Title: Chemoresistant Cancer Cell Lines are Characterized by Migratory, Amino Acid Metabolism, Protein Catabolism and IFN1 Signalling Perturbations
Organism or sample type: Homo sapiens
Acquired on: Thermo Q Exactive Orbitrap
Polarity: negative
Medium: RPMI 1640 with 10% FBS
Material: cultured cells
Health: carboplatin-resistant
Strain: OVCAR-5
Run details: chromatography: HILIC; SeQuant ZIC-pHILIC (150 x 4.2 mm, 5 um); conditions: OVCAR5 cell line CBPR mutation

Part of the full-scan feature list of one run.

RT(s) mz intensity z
276 236.0924 1.5e6 -
276 323.1064 1.3e6 -
276 275.1033 1.2e6 -
276 171.0660 1.2e6 -
276 227.5493 1.2e6 -
276 231.5886 1.1e6 -
276 392.6972 1.0e6 -
276 174.0225 1.0e6 -
276 174.9856 9.1e5 -
276 182.0455 8.9e5 -
276 272.1396 7.1e5 -
276 157.0866 7.0e5 -
276 307.7610 6.2e5 -
276 149.0603 6.0e5 -
276 294.7990 5.6e5 -
276 143.0711 4.3e5 -
276 178.0267 4.2e5 -
276 185.0814 3.9e5 -
276 187.0971 3.4e5 -
277 376.1329 2.6e6 -
277 241.1190 2.3e6 -
277 283.8003 1.9e6 -
277 305.7627 1.7e6 -
277 516.0290 1.5e6 1
277 577.9531 1.4e6 -
277 198.8645 1.1e6 -
277 203.8684 9.7e5 -
277 526.1853 9.5e5 -
277 515.0241 7.3e5 -
277 158.0819 6.5e5 -
277 292.8008 5.9e5 -
277 483.6275 5.2e5 -
277 157.0502 5.1e5 -
277 255.0626 4.8e5 -
277 390.6991 4.8e5 -
277 213.0764 2.9e5 -
278 579.9504 1.4e6 -
278 576.9458 6.5e5 -
278 205.8674 5.9e5 -
278 328.1512 3.3e5 -
278 199.0609 2.4e5 -
278 185.0453 2.2e5 -
279 288.4728 3.5e5 -
280 288.1560 7.1e5 -
280 173.0452 3.8e5 -
280 138.8598 2.9e5 -
281 187.8574 2.3e5 -
282 172.9910 1.9e6 1
282 580.9510 5.4e5 -
282 299.7628 2.8e5 -
282 313.7329 2.5e5 -
283 169.0980 4.7e5 -
283 534.9537 2.3e5 -
283 471.1145 2.2e5 -
284 469.1163 3.1e5 -
285 480.1989 3.5e5 -
286 143.0346 3.8e5 -
286 117.9102 2.7e5 -
286 301.0452 2.4e5 -
287 434.1428 3.3e5 -
287 436.1408 2.3e5 -
288 479.1955 1.2e6 -
290 185.1054 2.5e6 2
290 433.1395 1.5e6 -
290 170.9965 2.9e5 -
291 435.1379 8.7e5 -
291 351.1014 5.2e5 -
291 465.1802 4.4e5 -
291 675.3878 3.4e5 -
291 393.2001 2.7e5 -
292 234.7611 2.1e6 -
292 614.3915 3.4e5 -
292 98.9335 1.8e6 -
292 205.7994 3.3e5 -
292 203.8024 2.9e5 -
293 118.8968 1.7e6 -
293 236.7585 8.6e5 -
293 297.7659 8.1e5 -
293 373.2235 3.4e5 -
294 161.8843 1.1e6 -
294 613.3878 6.7e5 -
294 259.7823 3.4e5 -
294 163.8817 2.8e5 -
295 230.7659 1.7e6 -
295 203.8140 4.7e5 -
295 218.7927 3.4e5 -
295 186.8715 2.3e5 -
296 212.7998 1.5e6 -
296 216.7950 1.2e6 -
296 194.8338 5.1e5 -
297 258.7981 2.4e5 -
298 121.9306 2.4e5 -
299 205.8519 5.8e5 -
299 203.8536 4.7e5 -
299 323.6935 3.3e5 -
299 139.0068 2.9e5 -
299 438.1333 2.7e5 -
299 188.8696 2.2e5 -
300 299.0472 2.6e5 -
300 806.5891 2.3e5 -
301 263.0707 2.9e5 -
303 321.6961 2.6e5 -
304 205.8116 5.2e5 -
304 202.1082 2.3e5 -
305 296.7278 2.7e5 -
306 193.0696 3.7e5 -
306 289.9649 3.1e5 -
307 208.8331 3.7e5 -
307 261.7799 2.5e5 -
308 113.9887 5.4e5 -
309 167.0574 2.6e5 -
309 205.8577 2.3e5 -
310 214.7975 2.1e6 -
310 130.0870 1.2e6 -
310 196.8317 7.1e5 -
310 305.7280 4.8e5 -
310 143.9186 4.2e5 -
310 227.1671 2.4e5 -
311 303.7301 6.7e5 -
311 116.0715 4.4e5 -
311 299.7630 2.8e5 -
311 224.8013 2.4e5 -
312 159.8865 1.4e6 -
312 291.9624 2.6e5 -
313 98.9335 2.3e6 -
313 205.8056 3.0e5 -
314 207.8637 2.2e5 -
316 136.9278 3.4e5 -
317 206.8362 8.9e5 -
317 392.6628 3.1e5 -
318 168.0497 2.6e5 -
318 307.7255 2.3e5 -
321 203.8081 2.4e5 -
323 218.8583 2.7e5 -
325 285.8466 3.9e5 -
325 301.7321 3.4e5 -
325 98.9666 2.6e5 -
326 461.7134 4.7e5 -
326 198.8295 2.8e5 -
326 192.1441 2.2e5 -
327 89.9408 3.4e5 -
327 292.7327 2.6e5 -
327 205.8578 2.6e5 -
328 384.6998 8.4e5 -
328 587.1998 2.3e5 -
328 307.7603 2.3e5 -
329 370.7822 1.2e6 -
329 625.3264 4.7e5 1
329 463.7116 3.0e5 -
330 372.7805 1.5e6 -
330 307.7258 2.3e5 -
332 283.8482 1.6e6 -
332 459.7152 2.7e5 -
333 281.8501 1.9e6 -
333 374.7789 6.9e5 -
333 297.8635 6.1e5 -
334 300.7581 1.0e6 -
334 122.8980 8.1e5 -
334 386.7963 4.7e5 -
335 100.9853 7.2e5 -
335 190.0541 6.8e5 -
335 101.0605 4.6e5 -
336 178.0506 1.5e6 -
336 172.0613 8.0e5 -
336 295.8654 7.7e5 -
336 394.6602 3.8e5 -
337 381.7423 2.8e5 -
337 299.0471 2.4e5 -
337 309.1071 2.3e5 -
338 144.9752 5.3e5 -
338 232.8511 3.9e5 -
339 295.7681 1.3e6 -
340 205.8116 4.6e5 -
340 203.8140 3.9e5 -
341 98.9335 2.3e6 -
341 250.8167 3.2e5 -
341 205.8163 3.1e5 -
341 203.8186 2.6e5 -
341 248.8192 2.3e5 -
342 386.6977 7.0e5 -
342 290.0125 2.5e5 -
343 216.8598 2.5e5 -
343 205.7995 2.3e5 -
343 384.7982 2.8e5 -
347 229.1330 4.6e5 -
348 413.0225 3.6e5 -
348 373.0829 2.3e5 -
349 351.1015 1.5e6 1
349 299.8618 2.4e5 -
350 294.7299 3.4e5 -
351 363.7327 8.8e5 -
351 388.6954 3.1e5 -
352 389.6908 1.8e6 -
354 141.9204 8.0e5 -
354 230.8530 5.2e5 -
354 280.7950 5.2e5 -
357 98.9336 2.2e6 -
357 176.8675 9.0e5 -
357 294.8100 3.4e5 -
358 188.9859 3.9e5 -
